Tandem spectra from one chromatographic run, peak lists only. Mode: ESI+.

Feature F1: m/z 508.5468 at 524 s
88.0748 0.06 | 105.0874 0.06 | 113.0962 0.06 | 150.9983 0.05
161.0582 0.05 | 185.8883 0.05 | 186.1866 0.06 | 189.0728 0.05
192.8139 0.05 | 203.0600 0.05 | 214.1177 0.05 | 215.1020 0.05
219.1735 0.05 | 227.2301 0.06 | 233.2018 0.06 | 254.2840 0.11
256.2633 0.07 | 258.2805 0.08 | 270.2900 0.05 | 282.3127 0.08
284.2976 0.07 | 286.3181 0.06 | 295.1376 0.05 | 459.7414 0.06
492.5520 0.07 | 493.5489 0.06 | 506.1286 0.06 | 508.5440 1.00

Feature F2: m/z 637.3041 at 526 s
119.0848 0.39 | 133.0664 0.09 | 148.1151 0.10 | 161.1236 0.11
205.1043 0.09 | 219.1761 0.09 | 273.1033 0.10 | 299.1142 0.11
301.1322 0.13 | 333.2773 0.09 | 335.2193 0.09 | 337.0247 0.15
337.3080 0.10 | 338.2314 0.09 | 339.2644 0.10 | 349.2665 0.09
354.2245 0.10 | 377.3054 0.09 | 393.0882 0.43 | 457.2764 0.11
469.1213 0.15 | 503.3680 0.09 | 525.1787 0.54 | 526.1837 0.10
581.2431 1.00 | 582.2475 0.38 | 583.2512 0.15 | 637.3002 0.25

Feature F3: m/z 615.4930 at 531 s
68.8890 0.16 | 109.1005 0.15 | 119.0860 0.13 | 140.9887 0.16
149.0988 0.15 | 211.1723 0.16 | 233.0618 0.13 | 247.1021 0.14
248.9554 0.13 | 287.3137 0.25 | 301.1435 0.21 | 304.2862 0.14
314.0056 0.13 | 319.1517 0.16 | 319.2567 0.19 | 329.2085 0.14
334.2808 0.16 | 335.2785 0.13 | 337.2400 0.14 | 349.1880 0.16
349.2789 0.16 | 355.2127 0.14 | 365.3183 0.15 | 383.2126 0.18
391.2626 0.16 | 417.3229 0.16 | 613.2787 0.13 | 615.4932 1.00

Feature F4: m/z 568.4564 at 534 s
96.0746 0.13 | 115.0408 0.14 | 115.0772 0.14 | 132.1006 0.11
151.1082 0.11 | 154.1040 0.13 | 169.0875 0.12 | 176.1223 0.17
197.0786 0.34 | 261.0778 0.11 | 266.1884 0.17 | 270.2780 0.20
271.2852 0.19 | 287.2365 0.13 | 297.1734 0.14 | 298.1716 0.17
298.3115 1.00 | 299.3197 0.18 | 308.2663 0.13 | 313.2210 0.12
329.0429 0.12 | 387.2432 0.12 | 393.4326 0.11 | 403.2037 0.11
413.3452 0.13 | 509.6134 0.12 | 550.4548 0.12 | 568.4584 0.83

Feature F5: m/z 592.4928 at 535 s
99.0451 0.06 | 107.0876 0.09 | 139.0225 0.06 | 153.0840 0.08
153.1258 0.06 | 168.1475 0.06 | 185.1165 0.06 | 188.0817 0.06
198.9957 0.06 | 221.1207 0.12 | 233.1530 0.06 | 240.2634 0.06
263.1341 0.07 | 265.1490 0.11 | 266.1523 0.06 | 291.2289 0.09
298.3091 0.70 | 299.3124 0.11 | 312.2155 0.06 | 313.2668 0.18
321.2081 0.18 | 339.2604 0.07 | 382.2553 0.07 | 460.2195 0.08
483.1844 0.06 | 533.2471 0.22 | 534.2507 0.18 | 592.4937 1.00

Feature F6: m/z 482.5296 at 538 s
101.0694 0.07 | 104.0710 0.08 | 109.0965 0.07 | 129.0547 0.07
137.0841 0.06 | 140.0793 0.07 | 156.1019 0.06 | 169.1001 0.06
182.1214 0.07 | 185.0950 0.07 | 190.1265 0.06 | 190.1896 0.07
212.2399 0.10 | 221.1112 0.06 | 226.2526 0.12 | 240.2682 0.07
254.2827 0.18 | 255.2894 0.13 | 258.2797 0.15 | 259.1127 0.06
268.2977 0.11 | 282.3167 0.10 | 286.3143 0.07 | 287.3209 0.06
431.3393 0.06 | 464.5219 0.14 | 480.5515 0.15 | 482.5286 1.00

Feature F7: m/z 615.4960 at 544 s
76.8828 0.05 | 105.0711 0.06 | 107.0898 0.07 | 124.0857 0.06
173.0964 0.05 | 207.1393 0.05 | 210.0821 0.07 | 223.1375 0.05
229.1217 0.05 | 231.0696 0.06 | 279.1799 0.05 | 279.2711 0.06
291.1476 0.05 | 307.2310 0.05 | 311.1909 0.06 | 314.2744 0.05
315.0849 0.05 | 317.0556 0.05 | 317.2214 0.08 | 341.2039 0.06
357.2328 0.05 | 389.2722 0.06 | 427.1508 0.05 | 469.3466 0.08
577.5115 0.07 | 612.4319 0.06 | 613.4380 0.13 | 615.4947 1.00

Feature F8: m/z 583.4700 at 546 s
118.0835 0.16 | 133.1015 0.22 | 137.1353 0.14 | 149.0990 0.13
151.1473 0.13 | 157.1006 0.14 | 174.1389 0.16 | 184.0750 0.25
185.0923 0.14 | 187.1071 0.18 | 199.1473 0.17 | 233.1532 0.14
237.1666 0.15 | 259.2055 0.14 | 273.1266 0.15 | 276.1904 0.15
286.3102 0.18 | 297.2046 0.13 | 298.2763 0.13 | 304.0736 0.15
304.2243 0.14 | 306.2037 0.13 | 325.1233 0.14 | 410.3642 0.16
458.2802 0.14 | 549.2805 0.16 | 581.3353 0.21 | 583.4697 1.00

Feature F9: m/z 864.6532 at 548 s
103.1221 0.09 | 109.1008 0.09 | 147.0455 0.11 | 184.0716 0.13
252.2664 0.09 | 262.0457 0.09 | 280.2821 0.08 | 301.1707 0.11
306.2631 0.09 | 351.2087 0.10 | 389.2961 0.09 | 405.2424 0.08
433.2945 0.12 | 466.5334 0.14 | 482.2855 0.09 | 495.5735 0.16
507.3594 0.11 | 508.2553 0.09 | 510.5973 0.10 | 511.5544 0.09
535.2141 0.09 | 537.2596 0.09 | 593.2776 0.15 | 605.5409 0.12
679.4055 0.15 | 860.4961 0.09 | 862.6332 0.09 | 864.6523 1.00

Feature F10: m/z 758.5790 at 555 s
84.9226 0.05 | 86.0935 0.11 | 89.0606 0.10 | 98.9837 0.05
111.0526 0.06 | 125.0951 0.06 | 183.2110 0.08 | 184.0722 1.00
185.0772 0.15 | 204.0920 0.05 | 221.1611 0.06 | 297.8401 0.06
306.2764 0.07 | 315.3528 0.06 | 339.2932 0.12 | 374.1597 0.06
378.3060 0.05 | 379.2849 0.05 | 403.3098 0.06 | 427.2942 0.10
431.2380 0.05 | 456.1930 0.05 | 479.3320 0.06 | 482.5259 0.06
536.2709 0.08 | 598.5002 0.06 | 599.5098 0.10 | 758.5690 0.07

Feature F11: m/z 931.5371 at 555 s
89.1000 0.11 | 121.1021 0.11 | 125.0974 0.10 | 176.1540 0.09
181.0125 0.10 | 271.1459 0.09 | 282.1085 0.10 | 308.2229 0.12
424.4641 0.12 | 426.1818 0.10 | 446.3462 0.09 | 449.3708 0.10
463.3412 0.10 | 471.2822 0.09 | 481.3861 0.11 | 492.3644 0.10
507.3589 0.10 | 522.6154 0.10 | 535.2685 0.12 | 546.3353 0.10
557.2522 0.10 | 566.7996 0.09 | 573.1969 0.09 | 586.4554 0.18
631.5337 0.09 | 644.6087 0.12 | 681.3439 0.10 | 931.5382 1.00

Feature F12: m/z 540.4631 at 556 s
95.0872 0.04 | 121.1078 0.03 | 127.0749 0.04 | 138.0611 0.04
153.0915 0.04 | 182.9458 0.04 | 213.1157 0.05 | 256.2605 0.04
261.2191 0.04 | 269.1754 0.08 | 298.3099 0.18 | 299.3098 0.09
304.1514 0.04 | 405.2740 0.03 | 434.2473 0.07 | 435.2499 0.04
436.2520 0.05 | 437.2569 0.08 | 463.2332 0.06 | 493.3088 0.04
508.2686 0.06 | 509.2823 0.13 | 536.2689 0.09 | 537.2754 1.00
537.5739 0.11 | 538.2777 0.24 | 538.5937 0.05 | 540.4611 0.12

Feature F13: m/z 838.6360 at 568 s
137.1376 0.04 | 178.0667 0.04 | 184.0726 0.12 | 245.2394 0.05
262.2523 0.22 | 263.2363 0.08 | 280.2619 0.29 | 298.2735 0.16
316.2835 0.11 | 350.2778 0.04 | 394.4309 0.04 | 424.3770 0.14
425.3807 0.06 | 455.2897 0.04 | 510.5549 0.04 | 510.6553 0.04
575.5012 0.06 | 626.6528 0.06 | 644.5976 0.17 | 645.6389 0.07
662.6084 1.00 | 662.7388 0.05 | 663.6115 0.18 | 663.6979 0.07
680.6197 0.80 | 680.7097 0.05 | 681.6138 0.23 | 838.6404 0.23

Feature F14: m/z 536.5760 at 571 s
94.0646 0.10 | 117.0923 0.07 | 123.0426 0.07 | 133.1054 0.07
149.0358 0.08 | 223.0898 0.08 | 233.1629 0.08 | 253.1002 0.07
254.2906 0.07 | 257.1938 0.07 | 257.2631 0.07 | 285.2972 0.07
298.2791 0.07 | 311.1942 0.07 | 354.3742 0.08 | 357.2990 0.08
371.2715 0.07 | 435.2588 0.10 | 437.3457 0.08 | 447.2132 0.07
461.2252 0.07 | 483.3023 0.08 | 484.3473 0.07 | 488.6967 0.07
498.4076 0.07 | 507.2737 0.09 | 508.2902 0.08 | 536.5768 1.00

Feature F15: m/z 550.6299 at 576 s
125.1107 0.15 | 131.0836 0.15 | 135.0742 0.14 | 137.1165 0.13
173.1355 0.15 | 187.1451 0.15 | 192.1642 0.18 | 193.1008 0.16
194.8311 0.14 | 204.0751 0.15 | 207.1105 0.13 | 209.1552 0.13
217.1591 0.13 | 230.0945 0.14 | 247.1492 0.14 | 255.2108 0.13
263.1889 0.14 | 265.1273 0.13 | 272.1844 0.15 | 276.2100 0.12
280.0355 0.14 | 293.0874 0.12 | 311.2959 0.24 | 371.3482 0.14
472.3635 0.15 | 508.5418 0.35 | 509.5594 0.16 | 550.6260 1.00

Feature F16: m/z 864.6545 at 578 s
115.1071 0.05 | 163.0600 0.06 | 173.1508 0.09 | 207.9931 0.05
260.1413 0.06 | 279.2351 0.06 | 313.2709 0.07 | 315.3113 0.06
356.3499 0.06 | 361.2973 0.06 | 397.3148 0.05 | 399.2149 0.06
407.2339 0.06 | 466.5336 0.08 | 468.5296 0.05 | 474.3562 0.06
510.5393 0.06 | 514.3236 0.06 | 523.6121 0.06 | 527.4299 0.06
584.5037 0.06 | 614.2015 0.06 | 620.2907 0.05 | 676.6508 0.06
780.0002 0.09 | 819.8464 0.07 | 856.6020 0.07 | 864.6483 1.00

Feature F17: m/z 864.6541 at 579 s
133.1332 0.08 | 184.0725 0.07 | 259.1674 0.07 | 280.2656 0.07
299.1320 0.08 | 306.1762 0.06 | 309.1643 0.07 | 354.1355 0.08
389.3315 0.07 | 401.2587 0.06 | 416.1836 0.07 | 419.2265 0.07
436.2997 0.06 | 455.1798 0.07 | 469.3170 0.08 | 483.3907 0.07
497.3560 0.06 | 501.4531 0.06 | 509.5648 0.07 | 523.6053 0.07
527.4113 0.07 | 567.3920 0.06 | 605.6102 0.06 | 627.4299 0.09
668.4657 0.08 | 715.5098 0.06 | 809.4745 0.06 | 864.6526 1.00

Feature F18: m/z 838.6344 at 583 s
83.0862 0.06 | 91.0508 0.06 | 105.0731 0.07 | 133.0964 0.06
184.0721 0.12 | 184.0944 0.09 | 185.0761 0.06 | 245.2312 0.12
262.2536 0.18 | 280.2637 0.36 | 283.9948 0.06 | 298.2714 0.07
321.1262 0.06 | 347.2671 0.08 | 363.2873 0.08 | 382.3720 0.08
394.3630 0.08 | 424.3814 0.09 | 496.5726 0.06 | 510.5520 0.07
644.5984 0.17 | 645.5989 0.10 | 662.6078 0.89 | 663.6122 0.26
676.5583 0.06 | 680.6168 1.00 | 681.6263 0.16 | 838.6318 0.17

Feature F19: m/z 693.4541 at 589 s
59.8901 0.03 | 86.0585 0.03 | 95.9849 0.03 | 118.0881 0.03
132.0986 0.03 | 143.1020 0.05 | 189.0861 0.03 | 211.0909 0.11
211.1232 0.03 | 227.1286 0.05 | 227.1729 0.04 | 227.1980 0.03
238.1143 0.04 | 265.1369 0.03 | 286.3102 0.05 | 299.3033 0.03
347.2074 0.04 | 351.2154 0.03 | 377.3014 0.03 | 387.2507 0.03
393.2627 0.05 | 412.3189 0.03 | 437.2170 0.07 | 475.3728 0.03
505.3474 0.07 | 506.3469 0.07 | 691.5193 0.07 | 693.4526 1.00

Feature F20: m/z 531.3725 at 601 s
52.0242 0.09 | 81.0727 0.10 | 95.0814 0.08 | 101.0692 0.08
134.0980 0.09 | 172.1613 0.09 | 197.0710 0.08 | 207.1877 0.09
226.2540 0.13 | 231.2084 0.10 | 235.8927 0.09 | 247.0833 0.13
249.0650 0.11 | 258.0480 0.09 | 269.1560 0.08 | 279.2210 0.09
305.1307 0.14 | 340.2982 0.08 | 361.1924 1.00 | 362.1968 0.18
417.2540 0.42 | 418.2559 0.17 | 419.2664 0.15 | 441.3247 0.09
473.3171 0.17 | 529.4345 0.12 | 529.4841 0.09 | 529.5808 0.09

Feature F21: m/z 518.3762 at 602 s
83.0826 0.11 | 104.0689 0.12 | 121.0246 0.13 | 124.0866 0.11
149.0207 0.35 | 175.1081 0.14 | 179.1018 0.18 | 185.0949 0.13
249.0685 0.13 | 254.2780 0.11 | 270.3167 0.15 | 305.1281 0.40
306.1340 0.14 | 334.2921 0.12 | 359.9040 0.12 | 360.9418 0.18
361.1932 1.00 | 362.1978 0.37 | 377.3365 0.11 | 410.8836 0.12
417.2543 0.71 | 418.2533 0.30 | 419.2592 0.14 | 424.3985 0.11
429.9819 0.14 | 473.3131 0.32 | 475.3255 0.14 | 484.3213 0.16

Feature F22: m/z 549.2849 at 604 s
81.0695 0.06 | 87.0498 0.05 | 105.0698 0.05 | 110.1037 0.06
121.0657 0.07 | 139.0764 0.05 | 143.0852 0.05 | 147.1201 0.05
150.0666 0.05 | 157.0794 0.05 | 193.1203 0.05 | 249.1547 0.05
261.2253 0.05 | 263.1858 0.05 | 273.2251 0.06 | 321.2115 0.05
332.2491 0.06 | 418.4774 0.07 | 435.2564 0.05 | 447.2207 0.11
461.2335 0.07 | 462.2479 0.05 | 502.3921 0.06 | 508.5418 0.09
521.2870 0.16 | 546.4281 0.05 | 547.3966 0.09 | 549.2840 1.00

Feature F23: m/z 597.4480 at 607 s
81.0835 0.10 | 98.1037 0.11 | 104.0425 0.10 | 107.0876 0.11
117.0644 0.13 | 125.1046 0.11 | 137.1281 0.11 | 139.1115 0.10
157.1242 0.10 | 159.1204 0.16 | 164.1198 0.11 | 165.0992 0.10
217.1386 0.11 | 261.1451 0.11 | 269.1201 0.10 | 279.2414 0.10
299.3149 0.12 | 315.2328 0.10 | 319.2251 0.14 | 320.2311 0.11
379.1456 0.12 | 379.3624 0.10 | 452.3927 0.10 | 498.4432 0.10
542.4668 0.10 | 577.5164 0.10 | 595.4340 0.18 | 597.4475 1.00

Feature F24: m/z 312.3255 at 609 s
91.0469 0.09 | 100.0765 0.13 | 109.0985 0.09 | 128.0650 0.12
128.1168 0.10 | 130.1176 0.11 | 137.0909 0.10 | 148.0811 0.10
149.0721 0.14 | 160.1083 0.13 | 169.1022 0.10 | 172.0873 0.14
173.0675 0.13 | 173.0962 0.17 | 183.1151 0.10 | 188.0762 0.12
189.1108 0.11 | 197.0878 0.10 | 213.1238 0.11 | 215.1116 0.11
239.1769 0.09 | 253.1254 0.09 | 254.1353 0.10 | 255.2107 0.10
310.2446 0.09 | 310.3216 0.10 | 310.7209 0.09 | 312.3252 1.00

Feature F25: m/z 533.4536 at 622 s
105.0689 0.37 | 109.0984 0.52 | 121.1010 0.29 | 122.0698 0.37
154.0865 0.30 | 167.0690 0.28 | 167.1744 0.28 | 169.0791 0.32
183.1437 0.30 | 235.2488 0.44 | 249.1530 0.35 | 253.2265 0.32
265.1498 0.34 | 267.0532 0.36 | 268.2923 0.38 | 272.2858 0.29
279.2441 0.30 | 284.2954 0.60 | 284.3287 0.32 | 331.1662 0.31
333.3257 0.32 | 362.3022 0.28 | 375.2038 0.33 | 500.2374 0.28
525.7313 0.32 | 530.3860 0.29 | 531.3848 0.34 | 531.4402 1.00

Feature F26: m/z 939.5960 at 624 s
172.1354 0.10 | 185.0762 0.07 | 190.1101 0.08 | 195.0006 0.09
277.2221 0.13 | 286.1328 0.10 | 291.2428 0.09 | 292.2138 0.07
305.9778 0.10 | 314.2810 0.10 | 315.2262 0.09 | 327.0953 0.09
335.2816 0.10 | 363.2874 0.11 | 407.1853 0.08 | 479.2952 0.07
529.3071 0.08 | 564.2331 0.07 | 571.4281 0.07 | 582.2322 0.16
583.3789 0.08 | 638.3013 0.28 | 659.5781 0.10 | 693.3704 0.14
711.3255 0.08 | 731.4099 0.08 | 751.4207 0.08 | 939.5989 1.00

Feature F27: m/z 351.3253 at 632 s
81.0667 0.38 | 88.0729 0.42 | 95.0505 0.39 | 99.0432 0.41
107.0795 0.38 | 108.1146 0.42 | 116.1029 0.43 | 120.0774 0.44
123.0780 0.41 | 158.1525 0.46 | 165.0895 0.42 | 214.0711 0.33
237.1065 0.46 | 241.1394 0.33 | 245.9414 0.35 | 247.1337 0.33
249.1346 0.37 | 251.2002 0.40 | 272.1517 0.36 | 280.2286 0.34
284.2951 1.00 | 292.1185 0.58 | 293.1659 0.41 | 313.1613 0.34
315.1413 0.40 | 331.2933 0.43 | 349.3098 0.93 | 349.3594 0.37

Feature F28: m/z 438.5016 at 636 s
88.0729 0.06 | 107.0798 0.06 | 138.0960 0.08 | 144.8218 0.07
147.1177 0.07 | 149.1351 0.06 | 175.0556 0.06 | 176.9675 0.07
180.0670 0.06 | 180.1123 0.07 | 189.1246 0.06 | 214.1817 0.07
222.2209 0.06 | 228.1995 0.07 | 243.2864 0.07 | 246.1254 0.06
256.2653 0.10 | 259.1223 0.08 | 305.0708 0.07 | 316.2397 0.06
331.1703 0.08 | 342.3394 0.06 | 380.2188 0.07 | 392.2940 0.07
401.3698 0.07 | 402.3621 0.06 | 405.4141 0.08 | 438.5015 1.00

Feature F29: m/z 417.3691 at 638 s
101.0594 0.05 | 112.0774 0.04 | 124.0857 0.08 | 132.0990 0.06
133.1032 0.05 | 137.1399 0.06 | 149.0229 0.17 | 150.0277 0.06
152.0897 0.05 | 173.0912 0.05 | 173.1335 0.05 | 190.1704 0.04
208.1218 0.04 | 237.0742 0.05 | 237.2719 0.04 | 251.0824 1.00
251.2979 0.05 | 252.0846 0.04 | 252.1053 0.06 | 253.9899 0.05
292.1322 0.04 | 308.1539 0.06 | 321.1599 0.29 | 350.1991 0.08
361.3122 0.04 | 371.2566 0.06 | 374.2346 0.05 | 417.3691 0.10

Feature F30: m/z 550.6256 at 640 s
121.1055 0.08 | 133.1008 0.07 | 149.0697 0.08 | 157.0967 0.07
174.9975 0.08 | 175.0159 0.08 | 188.1034 0.09 | 212.1441 0.08
223.1521 0.07 | 233.2319 0.07 | 240.1586 0.08 | 254.2813 0.12
270.2781 0.10 | 280.2683 0.07 | 282.2744 0.07 | 298.3424 0.08
369.3398 0.08 | 420.2356 0.08 | 460.4187 0.09 | 470.2898 0.07
471.3206 0.07 | 492.5674 0.12 | 503.3590 0.07 | 503.4081 0.09
509.5458 0.08 | 548.5626 0.07 | 548.6138 0.09 | 550.6245 1.00

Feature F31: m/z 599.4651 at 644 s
81.0701 0.05 | 93.0686 0.03 | 101.0682 0.03 | 119.0872 0.03
123.0801 0.03 | 133.0963 0.03 | 174.1073 0.03 | 254.0753 0.04
277.1722 0.03 | 301.2497 0.03 | 303.2333 0.03 | 307.2863 0.04
319.2245 0.27 | 320.2645 0.04 | 340.1985 0.03 | 341.2111 0.03
405.3059 0.03 | 431.2441 0.03 | 453.4167 0.03 | 457.3404 0.04
480.5137 0.05 | 481.5179 0.04 | 513.4033 0.03 | 564.7191 0.03
597.4398 0.07 | 597.5677 0.03 | 597.8223 0.03 | 599.4638 1.00

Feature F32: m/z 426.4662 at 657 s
97.1021 0.16 | 117.0687 0.14 | 133.0894 0.15 | 155.0752 0.16
155.1396 0.15 | 156.0968 0.13 | 158.1549 0.15 | 184.2062 0.15
188.1198 0.13 | 198.2213 0.15 | 202.2126 0.13 | 216.1292 0.14
221.1908 0.13 | 223.1670 0.16 | 240.2649 0.14 | 244.2619 0.30
245.2715 0.20 | 254.2748 0.22 | 255.2902 0.17 | 311.2960 0.14
324.3260 0.19 | 325.3298 0.14 | 327.2172 0.13 | 408.4581 0.19
409.4060 0.14 | 424.3410 0.13 | 424.3778 0.13 | 426.4654 1.00

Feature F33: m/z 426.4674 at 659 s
55.0552 0.10 | 77.0851 0.13 | 80.0273 0.11 | 86.0991 0.11
95.0873 0.10 | 104.0749 0.13 | 111.1155 0.09 | 123.1154 0.09
124.0834 0.09 | 130.1612 0.11 | 135.1151 0.17 | 143.0806 0.09
146.0995 0.11 | 198.2231 0.24 | 202.2137 0.11 | 223.0750 0.11
226.2576 0.21 | 232.1646 0.09 | 244.2328 0.09 | 244.2610 0.23
255.2872 0.10 | 268.3055 0.09 | 291.1271 0.09 | 324.3268 0.11
325.3322 0.09 | 340.1983 0.13 | 408.4553 0.12 | 426.4678 1.00

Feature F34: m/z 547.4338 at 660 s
95.0845 0.36 | 105.0364 0.34 | 112.1215 0.37 | 113.1172 0.32
137.1282 0.33 | 139.1116 0.37 | 147.0791 0.37 | 154.0941 0.32
162.0662 0.36 | 163.1105 0.37 | 251.2001 0.33 | 266.2420 0.36
271.2768 0.33 | 298.3208 0.33 | 307.1050 0.33 | 363.1681 0.87
375.3544 0.34 | 407.2773 0.33 | 419.2288 0.71 | 420.2491 0.36
477.2517 0.33 | 508.5405 0.49 | 526.3654 0.55 | 528.3895 0.43
544.3777 0.48 | 545.3526 0.33 | 545.4142 0.43 | 547.4340 1.00

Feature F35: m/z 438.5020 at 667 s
81.0746 0.06 | 101.0754 0.08 | 102.0931 0.05 | 114.1110 0.06
124.0901 0.05 | 132.1007 0.06 | 134.9997 0.06 | 171.9998 0.06
191.1778 0.06 | 211.1149 0.05 | 214.2167 0.11 | 221.1910 0.07
237.1280 0.06 | 253.1764 0.06 | 270.3179 0.06 | 280.1688 0.06
284.2897 0.06 | 302.0094 0.05 | 324.2076 0.05 | 324.2864 0.06
331.1884 0.05 | 340.3160 0.06 | 396.4288 0.06 | 397.2587 0.05
415.1539 0.07 | 419.4052 0.06 | 422.3659 0.06 | 438.5021 1.00

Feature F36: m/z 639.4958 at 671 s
81.0729 0.12 | 101.0634 0.09 | 116.0666 0.09 | 121.0975 0.11
146.9756 0.09 | 149.1258 0.09 | 172.1355 0.10 | 189.1166 0.11
197.1858 0.09 | 205.1473 0.10 | 266.2618 0.09 | 279.2016 0.08
282.2758 0.09 | 303.1990 0.10 | 307.2588 0.09 | 337.2720 0.14
340.2892 0.09 | 343.0904 0.08 | 358.1944 0.09 | 359.2574 0.15
381.1810 0.08 | 510.5658 0.09 | 511.5679 0.08 | 538.5118 0.09
622.6787 0.08 | 637.4576 0.08 | 637.5380 0.11 | 639.4999 1.00

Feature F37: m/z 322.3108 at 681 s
97.0501 0.11 | 97.1043 0.09 | 105.0712 0.06 | 110.0589 0.10
111.0780 0.05 | 117.0560 0.06 | 117.0775 0.07 | 135.1177 0.05
136.0249 0.06 | 148.9366 0.05 | 149.0240 0.08 | 152.1046 0.09
157.8429 0.07 | 158.0703 0.06 | 161.1315 0.11 | 182.0975 0.05
195.0979 0.05 | 221.1025 0.05 | 235.1427 0.07 | 237.1435 0.09
238.1210 0.06 | 276.1081 0.07 | 278.1332 0.05 | 280.1092 0.06
282.1590 0.06 | 287.9921 0.05 | 320.2081 0.06 | 322.3108 1.00

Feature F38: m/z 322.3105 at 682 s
48.0223 0.10 | 75.9256 0.13 | 97.0515 0.20 | 107.0797 0.11
111.0718 0.10 | 123.1179 0.12 | 124.0771 0.12 | 126.0957 0.12
133.0783 0.14 | 136.1155 0.12 | 151.0777 0.11 | 162.0830 0.10
166.1178 0.13 | 172.0824 0.10 | 207.1883 0.10 | 214.1268 0.15
235.1064 0.10 | 236.1438 0.09 | 239.1100 0.10 | 250.2156 0.08
259.1708 0.08 | 266.2200 0.10 | 266.2719 0.10 | 278.2163 0.10
279.1588 0.09 | 292.2346 0.10 | 304.8458 0.13 | 322.3109 1.00

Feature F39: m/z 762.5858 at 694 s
50.9046 0.12 | 53.0152 0.15 | 101.0705 0.14 | 102.0808 0.18
124.9993 0.13 | 135.1125 0.15 | 160.0980 0.13 | 162.9781 0.15
184.0733 0.32 | 194.1183 0.13 | 244.2262 0.12 | 255.2103 0.11
264.1083 0.15 | 267.1602 0.12 | 312.8123 0.13 | 329.1540 0.11
363.2749 0.13 | 494.2706 0.12 | 500.9618 0.11 | 501.4291 0.12
507.1831 0.14 | 604.4599 0.16 | 619.7734 0.13 | 650.4556 0.26
651.4666 0.12 | 699.5316 0.15 | 760.5736 0.17 | 762.5850 1.00

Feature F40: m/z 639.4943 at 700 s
91.0545 0.14 | 97.0982 0.12 | 101.0680 0.21 | 237.1094 0.16
242.8647 0.14 | 250.2620 0.15 | 252.1555 0.13 | 256.2597 0.12
262.2461 0.11 | 279.2346 0.12 | 301.1347 0.13 | 322.0562 0.11
325.2030 0.15 | 331.2604 0.14 | 335.1684 0.14 | 335.2568 0.13
337.2824 0.12 | 357.1562 0.13 | 357.2411 0.22 | 453.4121 0.15
474.3593 0.14 | 511.5715 0.13 | 539.4108 0.14 | 575.5355 0.21
581.4688 0.11 | 636.3679 0.12 | 637.5270 0.14 | 639.4965 1.00

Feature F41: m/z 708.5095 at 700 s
178.0904 0.12 | 179.0437 0.12 | 205.1043 0.20 | 247.2097 0.12
250.2683 0.16 | 264.2638 0.12 | 270.2659 0.15 | 279.0517 0.12
327.3070 0.14 | 359.2480 0.11 | 457.3188 0.12 | 458.2801 0.12
495.2658 0.32 | 496.2665 0.20 | 497.3875 0.12 | 550.6644 0.12
551.3304 0.61 | 552.3351 0.43 | 570.3256 0.11 | 607.3906 0.96
607.4839 0.15 | 608.3931 0.39 | 639.4965 0.14 | 663.4546 1.00
664.4529 0.46 | 687.4745 0.12 | 690.6280 0.12 | 706.5007 0.17

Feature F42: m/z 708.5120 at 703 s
132.1032 0.08 | 139.0535 0.05 | 222.1296 0.06 | 227.2096 0.06
273.1502 0.05 | 291.2399 0.05 | 327.0815 0.05 | 380.3204 0.06
495.2688 0.42 | 496.2679 0.23 | 497.2689 0.05 | 551.3290 0.55
552.3344 0.25 | 553.3524 0.10 | 565.5239 0.05 | 607.3892 1.00
608.3925 0.32 | 608.5266 0.06 | 609.3959 0.13 | 639.4941 0.23
640.5014 0.06 | 663.4528 0.69 | 663.5662 0.05 | 663.5841 0.07
664.4578 0.43 | 665.4498 0.07 | 666.4600 0.05 | 705.1216 0.06

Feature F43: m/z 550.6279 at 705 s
80.9476 0.12 | 88.0916 0.17 | 95.0827 0.14 | 102.1012 0.14
103.1322 0.13 | 109.0987 0.13 | 135.1209 0.12 | 138.1054 0.14
143.1046 0.13 | 145.0995 0.13 | 149.1380 0.15 | 197.1272 0.11
207.1023 0.13 | 223.2179 0.12 | 250.9264 0.13 | 254.2869 0.25
270.2793 0.27 | 276.2335 0.11 | 280.2555 0.11 | 282.3126 0.18
288.3125 0.11 | 298.3392 0.20 | 307.1789 0.11 | 311.2923 0.12
371.2645 0.13 | 494.5661 0.15 | 495.5149 0.13 | 550.6282 1.00

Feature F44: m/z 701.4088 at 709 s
80.9477 0.17 | 117.0926 0.18 | 124.0814 0.15 | 135.1187 0.17
141.1662 0.16 | 143.1214 0.15 | 167.0181 0.24 | 184.0717 0.20
211.0747 0.19 | 215.1459 0.19 | 227.2034 0.18 | 278.1697 0.15
295.2256 0.16 | 332.1373 0.17 | 337.2686 0.17 | 347.2897 0.17
348.1608 0.16 | 379.3167 0.18 | 430.1516 0.21 | 461.4141 0.18
471.3907 0.15 | 495.4266 0.16 | 511.4018 0.15 | 583.5091 0.16
586.7355 0.18 | 653.7666 0.17 | 697.5579 0.15 | 701.4090 1.00

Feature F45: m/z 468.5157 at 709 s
81.0729 0.03 | 97.0729 0.03 | 107.0837 0.02 | 109.1049 0.02
133.0988 0.02 | 163.1488 0.02 | 165.1991 0.02 | 201.1160 0.03
212.2418 0.04 | 214.2540 0.02 | 226.2486 0.02 | 239.0821 0.02
242.2460 0.03 | 242.2820 0.04 | 243.0945 0.02 | 243.2902 0.03
247.2215 0.02 | 254.2532 0.02 | 258.2781 0.05 | 270.3253 0.02
271.3232 0.02 | 410.4250 0.02 | 450.4991 0.04 | 465.4880 0.02
465.9471 0.02 | 466.2775 0.03 | 466.5338 1.00 | 468.5151 0.18

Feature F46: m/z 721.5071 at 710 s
95.0836 0.04 | 118.0539 0.04 | 184.0717 0.03 | 213.1040 0.04
278.1863 0.04 | 439.2054 0.08 | 471.8310 0.04 | 495.2668 0.32
495.3321 0.04 | 496.2669 0.11 | 497.2720 0.05 | 551.3282 0.63
552.3323 0.23 | 553.3404 0.06 | 584.5178 0.03 | 585.3447 0.04
607.3908 0.68 | 607.5523 0.05 | 608.1027 0.03 | 608.3947 0.30
609.3950 0.03 | 663.4534 0.62 | 664.4556 0.19 | 685.4355 1.00
685.5312 0.11 | 686.4441 0.06 | 719.5791 0.04 | 721.5015 0.04

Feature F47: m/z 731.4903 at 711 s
89.0570 0.03 | 105.0712 0.03 | 161.0936 0.04 | 184.0717 0.03
185.1223 0.03 | 221.1350 0.03 | 243.1720 0.03 | 253.1387 0.02
304.2627 0.02 | 340.3090 0.03 | 345.3476 0.03 | 374.2659 0.03
388.8610 0.03 | 412.3199 0.02 | 551.3344 0.07 | 607.3916 0.04
642.6579 0.03 | 649.3923 0.03 | 665.8780 0.03 | 667.0789 0.03
682.8972 0.03 | 685.4426 0.07 | 686.0571 0.04 | 686.4388 0.72
687.4411 1.00 | 688.4482 0.24 | 689.4505 0.04 | 728.5880 0.03

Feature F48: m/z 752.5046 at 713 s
86.0975 0.11 | 89.1070 0.34 | 94.0644 0.11 | 127.1493 0.11
133.1059 0.10 | 177.1106 0.12 | 184.0732 0.24 | 495.2629 0.13
497.2765 0.11 | 551.3297 0.96 | 551.7396 0.10 | 552.3293 0.23
553.3329 0.17 | 579.3349 0.10 | 586.9480 0.10 | 607.2606 0.10
607.3901 0.90 | 608.3920 0.26 | 609.3907 0.10 | 615.5031 0.11
663.4554 1.00 | 664.4560 0.29 | 664.7559 0.16 | 665.4668 0.12
685.4360 0.23 | 686.4363 0.15 | 748.6013 0.14 | 750.4980 0.12

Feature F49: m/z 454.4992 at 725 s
95.8917 0.07 | 96.0884 0.06 | 157.0823 0.06 | 167.1069 0.06
179.1418 0.06 | 198.2227 0.18 | 205.0622 0.06 | 213.2348 0.05
226.2533 0.24 | 227.1077 0.06 | 227.2531 0.05 | 230.2506 0.11
231.2474 0.07 | 254.2869 0.40 | 256.2989 0.05 | 258.2810 0.11
262.1330 0.06 | 269.3057 0.07 | 282.3185 0.07 | 296.3301 0.09
328.3087 0.05 | 398.1316 0.06 | 407.2729 0.05 | 419.3858 0.08
436.4858 0.12 | 437.4921 0.09 | 452.5196 0.09 | 454.4985 1.00

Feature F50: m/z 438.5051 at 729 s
74.9640 0.09 | 101.0694 0.10 | 109.1010 0.08 | 123.1225 0.07
135.1156 0.06 | 139.1121 0.08 | 149.0437 0.06 | 149.1675 0.06
176.0570 0.06 | 181.0853 0.06 | 193.1651 0.07 | 205.0852 0.06
214.2568 0.09 | 257.1526 0.07 | 261.2714 0.06 | 264.1086 0.06
270.1037 0.09 | 270.3390 0.06 | 298.1193 0.08 | 298.2566 0.08
298.3459 0.06 | 301.0438 0.06 | 302.1727 0.08 | 303.1444 0.07
309.2209 0.07 | 313.2080 0.08 | 436.3629 0.08 | 438.5035 1.00

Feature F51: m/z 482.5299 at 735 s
88.0749 0.04 | 95.0817 0.04 | 121.1037 0.08 | 127.0462 0.05
130.0640 0.04 | 193.1152 0.05 | 223.0875 0.04 | 226.2518 0.17
243.2745 0.04 | 249.1320 0.04 | 254.2823 0.23 | 255.2847 0.14
256.2608 0.09 | 256.7285 0.04 | 258.2792 0.13 | 259.2860 0.04
268.3193 0.04 | 280.1627 0.04 | 282.3195 0.04 | 286.6849 0.04
297.8925 0.06 | 367.3416 0.05 | 450.8690 0.04 | 464.5200 0.18
465.5157 0.04 | 480.5507 0.71 | 480.7178 0.04 | 482.5304 1.00

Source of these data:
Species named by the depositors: Homo sapiens
MS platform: maXis
Food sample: FF13
Material: fermented food
Project: CF Sputum vs. Food
Repository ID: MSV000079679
